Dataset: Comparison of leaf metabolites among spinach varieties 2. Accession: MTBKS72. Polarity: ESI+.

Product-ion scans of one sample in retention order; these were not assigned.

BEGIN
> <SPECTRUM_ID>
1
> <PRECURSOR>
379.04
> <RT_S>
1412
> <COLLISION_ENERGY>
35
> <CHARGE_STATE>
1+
#M/Z	INTENSITY [%]
310.98	100
309.99	31
END

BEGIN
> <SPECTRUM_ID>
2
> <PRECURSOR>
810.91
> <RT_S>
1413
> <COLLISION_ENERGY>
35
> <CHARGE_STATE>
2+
#M/Z	INTENSITY [%]
736.40	100
680.12	98
737.04	82
1164.50	30
787.88	23
1165.61	22
666.06	21
788.54	18
723.15	14
793.21	12
1065.51	12
1221.52	12
722.43	9
1222.67	8
994.39	8
1066.43	8
794.05	7
666.82	6
727.83	5
801.34	5
538.23	4
308.18	4
END

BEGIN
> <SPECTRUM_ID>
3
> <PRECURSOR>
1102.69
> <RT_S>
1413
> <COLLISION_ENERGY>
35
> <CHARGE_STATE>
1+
#M/Z	INTENSITY [%]
666.32	100
665.27	92
1084.62	38
648.41	26
647.32	25
486.31	24
1044.46	23
485.42	18
1083.96	16
608.45	10
892.45	10
339.27	9
971.40	8
893.38	8
607.40	6
487.24	5
504.17	5
989.61	5
632.34	5
1043.48	5
633.39	4
746.51	4
END

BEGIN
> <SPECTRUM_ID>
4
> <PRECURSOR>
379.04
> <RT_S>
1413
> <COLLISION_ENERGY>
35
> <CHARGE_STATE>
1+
#M/Z	INTENSITY [%]
311.03	100
310.11	33
END

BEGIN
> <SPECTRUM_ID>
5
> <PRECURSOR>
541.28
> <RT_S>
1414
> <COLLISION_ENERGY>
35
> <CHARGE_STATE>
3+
#M/Z	INTENSITY [%]
736.73	100
509.94	13
491.53	12
737.45	12
525.85	7
736.08	6
680.52	6
END

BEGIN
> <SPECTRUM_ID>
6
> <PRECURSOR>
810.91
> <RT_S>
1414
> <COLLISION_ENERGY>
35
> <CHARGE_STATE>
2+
#M/Z	INTENSITY [%]
736.60	100
680.18	54
1164.59	17
666.08	11
737.48	10
787.92	10
722.41	10
723.03	9
788.59	9
793.59	8
1221.62	7
1165.57	7
1065.62	7
1222.70	4
727.74	3
801.68	3
792.87	3
1066.48	3
END

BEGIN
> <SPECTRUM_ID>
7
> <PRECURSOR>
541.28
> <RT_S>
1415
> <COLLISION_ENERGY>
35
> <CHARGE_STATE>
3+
#M/Z	INTENSITY [%]
736.76	100
737.44	23
491.54	16
509.86	12
526.03	11
680.26	6
END

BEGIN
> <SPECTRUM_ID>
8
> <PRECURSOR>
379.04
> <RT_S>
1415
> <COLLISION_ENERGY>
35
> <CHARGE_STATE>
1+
#M/Z	INTENSITY [%]
311.00	100
310.00	32
END

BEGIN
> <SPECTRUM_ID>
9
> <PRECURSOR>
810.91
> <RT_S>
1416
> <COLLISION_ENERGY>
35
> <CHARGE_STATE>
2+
#M/Z	INTENSITY [%]
736.35	100
737.05	88
680.08	87
1164.58	33
722.68	26
666.13	23
788.50	17
787.84	17
1065.52	14
1165.61	13
1221.55	12
681.00	11
793.44	11
727.90	8
1222.57	7
801.67	7
1066.49	6
794.26	6
994.42	6
308.21	5
728.69	4
1166.61	4
END

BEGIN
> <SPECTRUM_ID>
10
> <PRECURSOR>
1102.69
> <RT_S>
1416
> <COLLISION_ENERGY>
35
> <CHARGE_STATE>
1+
#M/Z	INTENSITY [%]
665.29	100
666.32	75
1084.61	34
485.31	28
647.23	27
1083.55	20
648.34	20
1044.55	18
486.29	17
892.51	14
1043.52	12
607.34	12
339.29	10
891.47	7
970.87	7
608.43	6
504.21	5
893.45	5
536.29	5
971.60	4
1074.49	4
874.79	4
END

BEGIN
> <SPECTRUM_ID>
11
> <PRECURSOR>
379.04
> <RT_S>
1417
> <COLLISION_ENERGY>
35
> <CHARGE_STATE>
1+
#M/Z	INTENSITY [%]
310.98	100
310.01	28
END

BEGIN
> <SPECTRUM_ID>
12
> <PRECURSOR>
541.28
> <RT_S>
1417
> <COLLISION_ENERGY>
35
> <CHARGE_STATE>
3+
#M/Z	INTENSITY [%]
736.92	100
491.64	13
509.97	5
680.27	4
526.00	4
END

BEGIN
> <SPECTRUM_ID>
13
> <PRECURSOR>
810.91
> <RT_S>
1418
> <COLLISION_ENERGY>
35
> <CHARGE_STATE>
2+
#M/Z	INTENSITY [%]
736.58	100
680.08	48
788.13	17
1164.56	15
737.50	10
1165.57	9
723.11	8
722.39	8
665.85	8
1065.46	7
793.60	6
666.54	6
1221.60	6
727.65	5
680.99	5
1222.61	4
801.70	4
1066.58	3
788.97	3
END

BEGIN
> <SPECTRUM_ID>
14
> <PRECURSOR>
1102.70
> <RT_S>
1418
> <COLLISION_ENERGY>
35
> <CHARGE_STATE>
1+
#M/Z	INTENSITY [%]
665.34	100
666.40	86
1084.69	43
648.20	28
647.26	27
486.27	24
1044.51	22
485.22	22
1043.47	13
892.53	11
607.37	11
1083.55	10
608.40	9
487.27	8
891.72	8
339.28	8
536.15	7
893.43	7
971.64	6
746.42	6
504.44	5
970.58	5
END

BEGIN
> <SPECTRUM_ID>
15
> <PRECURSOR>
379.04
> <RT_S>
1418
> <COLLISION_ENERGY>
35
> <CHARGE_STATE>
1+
#M/Z	INTENSITY [%]
310.99	100
310.02	30
END

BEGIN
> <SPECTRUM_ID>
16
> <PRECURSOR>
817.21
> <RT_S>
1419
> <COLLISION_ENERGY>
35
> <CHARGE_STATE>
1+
#M/Z	INTENSITY [%]
743.61	100
686.84	70
347.22	31
794.76	20
742.71	20
799.16	14
679.05	12
800.27	11
309.17	8
440.22	7
274.06	6
592.45	6
680.54	5
781.39	5
729.96	5
551.63	5
804.03	4
332.29	4
439.12	4
664.33	4
591.58	4
791.28	4
END

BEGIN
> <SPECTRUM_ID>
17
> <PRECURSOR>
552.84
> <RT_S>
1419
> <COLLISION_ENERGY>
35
#M/Z	INTENSITY [%]
541.72	100
451.51	67
533.84	55
437.38	54
529.56	52
377.23	49
538.55	48
466.26	45
468.20	39
439.22	37
495.86	33
426.42	31
457.12	29
489.69	29
472.63	27
324.35	25
542.73	25
492.75	19
448.43	17
508.49	16
315.27	16
421.22	16
END

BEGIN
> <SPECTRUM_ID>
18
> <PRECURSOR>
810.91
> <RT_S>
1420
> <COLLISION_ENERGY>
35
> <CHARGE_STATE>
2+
#M/Z	INTENSITY [%]
736.39	100
737.04	73
679.87	53
680.54	38
788.12	31
1164.57	23
666.13	20
1165.63	18
722.68	14
1221.54	11
1065.51	10
1222.75	9
793.12	9
801.75	8
727.68	7
1066.55	6
994.44	5
793.87	5
789.04	5
1166.61	5
671.33	4
723.43	4
END

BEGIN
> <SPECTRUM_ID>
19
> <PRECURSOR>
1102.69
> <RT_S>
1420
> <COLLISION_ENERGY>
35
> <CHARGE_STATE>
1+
#M/Z	INTENSITY [%]
665.27	100
666.38	65
1084.66	36
647.28	34
485.32	27
648.35	21
486.28	18
1083.51	14
892.49	12
1044.48	12
1043.50	10
891.38	10
608.36	7
971.56	7
339.26	6
607.27	6
893.49	6
970.64	5
746.23	5
989.47	4
487.24	4
599.49	4
END

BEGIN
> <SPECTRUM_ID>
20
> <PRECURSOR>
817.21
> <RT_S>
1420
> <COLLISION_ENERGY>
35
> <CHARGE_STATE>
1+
#M/Z	INTENSITY [%]
743.24	100
686.85	88
347.16	53
743.96	28
799.23	26
794.96	24
728.53	16
800.23	15
592.55	13
729.92	12
734.86	12
794.24	11
245.22	10
421.28	10
440.12	9
753.07	9
672.79	9
309.16	8
803.10	7
396.35	7
437.14	7
538.36	7
END

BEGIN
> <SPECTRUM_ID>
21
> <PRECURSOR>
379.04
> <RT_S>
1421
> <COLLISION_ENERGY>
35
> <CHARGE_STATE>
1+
#M/Z	INTENSITY [%]
311.02	100
310.12	36
END

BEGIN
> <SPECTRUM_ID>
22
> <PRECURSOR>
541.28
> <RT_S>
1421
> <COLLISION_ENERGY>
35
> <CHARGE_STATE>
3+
#M/Z	INTENSITY [%]
736.79	100
737.41	14
491.55	13
509.89	8
525.63	5
680.13	4
498.27	4
497.64	3
END

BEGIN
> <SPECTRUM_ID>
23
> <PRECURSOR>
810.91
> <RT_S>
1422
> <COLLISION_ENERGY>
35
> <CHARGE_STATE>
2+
#M/Z	INTENSITY [%]
736.56	100
680.11	50
788.14	23
1164.61	17
1165.62	9
793.21	9
665.91	8
1065.54	8
1221.50	8
722.43	8
723.26	7
1222.51	6
737.45	6
666.63	5
794.01	5
680.94	4
788.99	4
994.52	4
1066.48	3
728.44	3
END

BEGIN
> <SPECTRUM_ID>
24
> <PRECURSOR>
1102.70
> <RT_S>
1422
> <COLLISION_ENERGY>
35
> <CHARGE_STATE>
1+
#M/Z	INTENSITY [%]
666.37	100
665.29	77
1084.66	47
648.37	33
486.33	23
1044.52	22
647.30	21
485.34	18
608.29	11
1083.80	11
971.52	9
892.46	9
989.42	8
607.24	7
487.36	6
746.16	6
504.31	6
339.22	5
505.40	5
514.38	4
891.57	4
893.48	4
END

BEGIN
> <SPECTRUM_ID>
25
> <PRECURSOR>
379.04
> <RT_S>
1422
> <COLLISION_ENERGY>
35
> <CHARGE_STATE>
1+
#M/Z	INTENSITY [%]
311.02	100
310.03	30
END

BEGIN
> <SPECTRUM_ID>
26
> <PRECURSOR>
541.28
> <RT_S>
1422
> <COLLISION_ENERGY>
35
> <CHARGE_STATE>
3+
#M/Z	INTENSITY [%]
736.89	100
491.60	13
509.95	7
680.27	6
525.98	5
END

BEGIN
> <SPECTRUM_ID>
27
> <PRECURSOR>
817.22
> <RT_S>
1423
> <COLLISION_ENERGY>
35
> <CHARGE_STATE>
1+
#M/Z	INTENSITY [%]
743.53	100
686.95	35
742.68	22
729.61	20
686.07	12
734.50	10
799.45	10
347.08	10
795.05	9
649.56	8
804.52	7
721.35	6
569.45	6
728.56	6
694.53	6
800.77	5
735.22	5
608.80	5
457.34	5
793.92	5
606.69	5
680.05	4
END

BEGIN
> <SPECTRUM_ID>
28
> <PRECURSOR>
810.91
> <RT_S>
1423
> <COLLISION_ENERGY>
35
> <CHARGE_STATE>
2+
#M/Z	INTENSITY [%]
736.63	100
680.15	52
788.12	18
1164.54	16
666.11	13
722.66	12
1165.57	10
737.45	9
1065.43	7
793.72	6
1221.61	6
994.55	5
1222.60	5
727.69	4
792.97	4
1066.47	4
788.90	3
END

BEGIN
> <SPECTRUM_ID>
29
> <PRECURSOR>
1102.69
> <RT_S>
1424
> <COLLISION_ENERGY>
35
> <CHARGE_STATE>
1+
#M/Z	INTENSITY [%]
665.32	100
666.33	96
1084.78	39
647.25	34
1044.54	29
486.34	22
648.26	21
1083.91	20
485.30	14
607.32	12
487.25	11
971.49	10
893.43	9
608.56	7
892.40	7
746.45	6
339.24	6
1043.39	6
1074.62	6
504.28	5
536.35	4
874.41	4
END

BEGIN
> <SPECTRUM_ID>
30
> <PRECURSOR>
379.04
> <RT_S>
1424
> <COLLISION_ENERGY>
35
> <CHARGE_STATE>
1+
#M/Z	INTENSITY [%]
311.01	100
310.00	30
END

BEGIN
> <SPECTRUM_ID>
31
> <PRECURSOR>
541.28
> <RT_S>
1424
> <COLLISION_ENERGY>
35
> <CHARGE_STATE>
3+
#M/Z	INTENSITY [%]
736.73	100
491.58	14
737.45	12
509.86	11
525.70	7
680.34	6
498.04	5
END

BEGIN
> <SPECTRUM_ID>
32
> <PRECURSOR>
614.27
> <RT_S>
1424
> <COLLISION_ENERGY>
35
#M/Z	INTENSITY [%]
596.48	100
567.50	74
452.30	38
539.80	33
449.16	30
591.04	26
397.53	24
581.45	17
603.14	17
497.34	16
511.01	13
528.80	12
597.42	12
583.14	11
602.24	11
414.44	10
533.34	10
453.45	10
582.28	9
402.53	9
417.28	8
577.98	8
END

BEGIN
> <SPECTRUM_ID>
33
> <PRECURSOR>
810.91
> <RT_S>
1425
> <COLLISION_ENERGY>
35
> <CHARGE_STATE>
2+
#M/Z	INTENSITY [%]
736.33	100
737.05	89
679.87	46
680.51	38
788.13	30
1164.52	28
666.10	23
722.65	20
1165.52	19
1065.50	15
1221.51	11
793.46	10
1222.51	9
801.73	9
727.73	8
994.46	7
1066.55	7
788.99	6
308.33	6
792.84	4
439.05	4
1166.53	3
END

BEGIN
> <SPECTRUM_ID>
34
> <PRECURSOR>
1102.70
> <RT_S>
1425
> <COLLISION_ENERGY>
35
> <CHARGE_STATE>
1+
#M/Z	INTENSITY [%]
665.26	100
666.26	82
1084.66	37
647.30	29
648.40	28
486.32	22
485.31	20
1044.50	16
892.49	15
1083.63	11
1043.53	11
607.25	9
608.40	7
971.51	6
1074.63	6
339.27	6
893.55	6
391.25	5
372.28	5
487.32	5
598.40	5
989.54	4
END

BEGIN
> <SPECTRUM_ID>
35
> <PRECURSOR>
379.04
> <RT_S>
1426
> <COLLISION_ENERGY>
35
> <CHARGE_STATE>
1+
#M/Z	INTENSITY [%]
311.02	100
310.04	32
END

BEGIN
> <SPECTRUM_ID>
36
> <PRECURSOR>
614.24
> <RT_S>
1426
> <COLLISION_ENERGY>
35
#M/Z	INTENSITY [%]
596.26	100
452.27	72
451.37	42
399.27	38
604.76	37
597.33	35
581.37	34
539.61	26
450.43	24
398.39	20
371.36	17
401.39	15
456.39	12
563.91	11
400.34	11
439.01	11
375.20	11
591.07	10
354.19	9
459.17	9
567.18	9
468.28	8
END

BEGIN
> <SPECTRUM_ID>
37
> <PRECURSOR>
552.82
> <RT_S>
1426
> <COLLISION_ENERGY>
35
#M/Z	INTENSITY [%]
538.58	100
520.17	88
473.70	73
451.49	72
481.71	68
210.40	62
542.02	58
529.69	57
377.35	55
533.80	52
489.83	51
510.25	47
481.07	46
376.69	45
531.60	43
496.70	42
454.56	42
452.49	41
324.36	40
495.90	39
297.85	38
457.29	35
END

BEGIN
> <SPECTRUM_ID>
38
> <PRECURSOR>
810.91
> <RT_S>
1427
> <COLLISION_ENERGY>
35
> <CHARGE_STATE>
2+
#M/Z	INTENSITY [%]
736.33	100
737.04	80
680.12	78
788.16	38
1164.58	26
722.64	24
666.02	17
1165.57	14
793.65	13
1065.44	11
680.87	10
1221.58	9
728.10	7
1222.67	7
994.47	6
801.73	6
1066.40	5
1166.51	5
792.80	5
727.38	4
995.46	4
789.01	3
END

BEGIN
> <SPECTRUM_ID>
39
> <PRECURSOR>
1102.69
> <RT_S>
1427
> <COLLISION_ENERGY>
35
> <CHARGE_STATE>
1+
#M/Z	INTENSITY [%]
665.29	100
666.37	76
1084.71	40
647.38	31
485.27	21
648.49	20
486.39	16
1044.48	13
892.49	11
1043.59	9
1083.51	8
607.36	7
891.64	7
608.37	7
971.42	6
893.43	6
598.35	6
339.24	5
1074.58	5
989.33	4
745.36	4
504.28	4
END

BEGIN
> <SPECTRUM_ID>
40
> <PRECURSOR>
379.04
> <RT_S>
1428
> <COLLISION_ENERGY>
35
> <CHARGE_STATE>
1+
#M/Z	INTENSITY [%]
310.97	100
309.96	30
END

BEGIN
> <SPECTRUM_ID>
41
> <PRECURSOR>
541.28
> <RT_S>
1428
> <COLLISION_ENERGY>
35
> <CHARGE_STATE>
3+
#M/Z	INTENSITY [%]
736.82	100
491.42	13
509.84	10
680.28	6
525.98	5
583.05	3
END

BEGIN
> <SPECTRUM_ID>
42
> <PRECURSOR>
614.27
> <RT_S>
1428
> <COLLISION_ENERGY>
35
#M/Z	INTENSITY [%]
596.23	100
452.16	68
597.03	67
545.87	60
566.98	53
449.46	50
581.31	48
588.51	47
236.06	42
477.67	35
177.26	35
399.27	35
576.45	33
538.29	33
532.70	30
543.27	26
438.41	24
400.40	23
401.22	22
587.88	20
592.63	20
402.65	18
END

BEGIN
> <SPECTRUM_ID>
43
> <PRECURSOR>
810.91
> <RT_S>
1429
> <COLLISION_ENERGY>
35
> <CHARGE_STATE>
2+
#M/Z	INTENSITY [%]
736.57	100
680.10	49
788.16	19
1164.57	17
737.41	13
666.11	13
1165.58	9
1221.64	8
722.40	8
793.28	7
723.06	7
1065.40	7
680.97	6
1222.63	5
1066.44	4
994.39	4
801.70	3
END

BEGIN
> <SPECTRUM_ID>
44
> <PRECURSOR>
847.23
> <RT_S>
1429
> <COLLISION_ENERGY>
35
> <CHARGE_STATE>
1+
#M/Z	INTENSITY [%]
772.32	100
828.21	93
716.13	85
773.16	81
347.07	56
828.98	51
339.12	34
763.34	33
619.76	29
815.09	26
702.15	24
803.40	19
556.72	19
680.47	17
379.13	16
670.36	16
824.31	16
519.39	16
808.66	15
830.41	15
514.58	14
456.52	14
END

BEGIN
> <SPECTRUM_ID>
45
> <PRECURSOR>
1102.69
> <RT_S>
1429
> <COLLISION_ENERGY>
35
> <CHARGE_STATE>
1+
#M/Z	INTENSITY [%]
665.30	100
666.36	78
647.35	31
1084.72	30
485.38	25
648.41	24
486.36	20
1044.43	19
1083.63	15
892.46	10
339.26	8
608.52	7
891.56	7
1043.46	7
607.32	7
971.58	7
893.43	6
876.33	5
1074.63	5
989.58	4
745.37	4
357.31	4
END

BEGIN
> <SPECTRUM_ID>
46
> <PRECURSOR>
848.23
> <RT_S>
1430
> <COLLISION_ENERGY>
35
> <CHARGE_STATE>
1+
#M/Z	INTENSITY [%]
829.79	100
773.72	80
717.46	59
826.15	46
566.25	34
815.38	32
501.26	30
830.53	29
695.65	25
772.55	25
812.24	24
672.49	22
683.35	22
802.81	21
339.15	20
818.44	19
759.34	18
550.42	17
819.04	17
798.22	16
738.56	16
340.23	16
END

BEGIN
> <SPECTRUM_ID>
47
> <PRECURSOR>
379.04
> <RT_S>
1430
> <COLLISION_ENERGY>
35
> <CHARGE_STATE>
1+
#M/Z	INTENSITY [%]
310.95	100
310.00	34
END

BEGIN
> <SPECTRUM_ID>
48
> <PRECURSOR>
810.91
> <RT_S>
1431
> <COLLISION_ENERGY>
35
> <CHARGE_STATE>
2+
#M/Z	INTENSITY [%]
736.58	100
680.15	52
788.09	18
1164.51	14
722.58	13
737.47	12
666.10	9
1165.60	8
793.19	6
1221.57	6
1065.51	5
728.24	4
727.43	3
1222.50	3
END

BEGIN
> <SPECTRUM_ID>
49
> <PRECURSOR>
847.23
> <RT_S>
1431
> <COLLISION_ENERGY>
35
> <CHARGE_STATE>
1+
#M/Z	INTENSITY [%]
347.13	100
772.08	74
772.89	55
715.84	40
829.29	38
824.10	30
339.24	28
716.52	26
763.49	26
680.47	26
737.30	21
828.22	21
389.39	18
706.93	15
308.36	15
837.53	13
500.93	13
814.53	13
664.52	12
784.99	12
693.57	12
773.54	10
END

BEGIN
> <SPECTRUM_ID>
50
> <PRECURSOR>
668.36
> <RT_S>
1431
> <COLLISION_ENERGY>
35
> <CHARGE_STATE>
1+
#M/Z	INTENSITY [%]
455.27	100
310.21	75
336.20	33
650.36	25
274.16	14
438.28	12
293.20	9
290.37	9
410.32	5
214.04	4
319.16	4
292.12	4
341.17	4
398.31	3
273.23	3
487.24	3
526.36	3
640.34	3
505.35	3
437.46	3
END

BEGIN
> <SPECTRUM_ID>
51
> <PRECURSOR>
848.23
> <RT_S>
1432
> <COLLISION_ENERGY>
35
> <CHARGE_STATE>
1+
#M/Z	INTENSITY [%]
773.14	100
829.53	85
717.10	61
724.61	59
830.26	43
770.51	32
724.00	32
772.10	31
762.61	28
560.69	24
347.17	23
431.17	18
818.57	18
742.37	18
671.44	16
592.43	15
766.80	14
247.09	13
549.52	13
321.31	12
812.47	12
251.41	12
END

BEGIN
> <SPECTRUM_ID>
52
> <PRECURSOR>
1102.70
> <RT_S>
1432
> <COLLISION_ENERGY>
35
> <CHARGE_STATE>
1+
#M/Z	INTENSITY [%]
665.28	100
666.30	71
1084.70	34
647.36	24
485.30	24
1044.42	23
648.33	22
486.36	20
1083.78	17
892.40	13
339.17	10
1043.42	9
607.26	7
971.50	7
891.30	7
893.44	6
608.32	5
487.35	4
970.66	4
632.38	4
514.23	4
745.58	4
END

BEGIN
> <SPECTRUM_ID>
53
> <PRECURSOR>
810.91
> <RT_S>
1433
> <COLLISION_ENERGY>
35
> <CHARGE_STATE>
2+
#M/Z	INTENSITY [%]
736.58	100
679.80	26
680.48	25
1164.56	17
788.13	16
666.16	11
1165.66	11
1065.55	9
722.70	9
737.48	9
793.30	7
1221.66	6
801.91	4
727.77	4
1222.72	4
995.53	4
308.30	4
994.49	4
723.41	3
END

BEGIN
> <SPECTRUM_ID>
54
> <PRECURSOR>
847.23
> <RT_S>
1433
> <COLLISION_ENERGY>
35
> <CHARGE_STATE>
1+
#M/Z	INTENSITY [%]
772.23	100
347.16	42
824.08	41
828.44	38
772.98	37
819.58	26
716.68	24
829.45	23
715.31	22
810.79	22
339.18	19
759.14	18
389.20	16
680.57	16
811.42	16
758.44	15
818.17	13
800.22	13
809.87	12
585.52	12
321.24	10
609.34	10
END

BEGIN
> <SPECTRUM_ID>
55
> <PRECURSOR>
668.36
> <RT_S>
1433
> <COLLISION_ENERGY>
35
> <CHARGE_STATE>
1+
#M/Z	INTENSITY [%]
455.33	100
310.25	64
650.39	29
336.28	23
274.19	19
438.27	19
290.12	9
410.30	8
293.18	6
273.40	5
398.23	5
292.14	4
341.25	4
257.16	4
649.72	3
487.36	3
437.55	3
END

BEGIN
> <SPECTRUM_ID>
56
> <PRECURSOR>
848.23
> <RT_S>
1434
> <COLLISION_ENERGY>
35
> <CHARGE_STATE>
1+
#M/Z	INTENSITY [%]
644.26	100
829.40	98
716.99	76
825.18	74
574.23	72
785.37	70
694.70	68
667.32	66
803.54	61
732.48	57
830.36	50
347.42	48
605.29	45
794.53	43
520.19	41
773.77	38
511.03	37
348.32	37
421.30	36
818.47	34
563.09	33
509.93	32
END

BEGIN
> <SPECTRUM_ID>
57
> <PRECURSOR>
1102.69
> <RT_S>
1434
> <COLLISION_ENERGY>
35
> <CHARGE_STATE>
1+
#M/Z	INTENSITY [%]
665.24	100
666.43	63
1084.71	32
647.34	31
486.33	22
648.31	19
485.34	18
1083.58	17
1044.42	14
607.38	12
892.54	10
1043.36	9
891.58	7
971.58	6
608.37	6
598.39	6
339.26	5
1074.57	5
504.24	5
391.22	5
893.54	4
989.07	4
END

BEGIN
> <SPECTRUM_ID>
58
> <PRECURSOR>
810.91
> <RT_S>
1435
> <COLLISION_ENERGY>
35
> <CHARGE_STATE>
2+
#M/Z	INTENSITY [%]
736.62	100
679.88	26
680.54	22
788.15	19
1164.54	18
722.44	10
665.85	9
737.44	9
1165.52	9
1065.48	7
727.75	7
1222.58	6
1221.54	6
666.64	5
793.54	5
994.43	5
723.11	4
792.81	3
308.27	3
1066.44	3
END

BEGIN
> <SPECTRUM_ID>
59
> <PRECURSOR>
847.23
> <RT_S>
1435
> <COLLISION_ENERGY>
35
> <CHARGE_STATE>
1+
#M/Z	INTENSITY [%]
772.59	100
828.39	50
715.88	37
347.21	30
829.34	26
610.63	22
702.50	20
824.29	15
826.54	15
837.67	15
685.05	14
681.56	13
818.18	13
773.74	12
701.63	12
808.76	12
838.34	12
332.21	10
787.75	10
807.76	9
651.12	9
716.51	8
END

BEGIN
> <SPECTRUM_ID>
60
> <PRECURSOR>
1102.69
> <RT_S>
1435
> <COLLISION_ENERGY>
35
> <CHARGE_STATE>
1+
#M/Z	INTENSITY [%]
665.37	100
666.37	73
1084.55	43
647.35	30
486.33	22
485.40	21
648.44	20
1083.61	19
1044.56	19
892.48	13
1043.51	12
607.33	11
339.16	8
893.35	7
971.36	6
608.29	5
372.18	5
1074.64	5
536.43	5
391.30	4
504.29	4
874.79	4
END
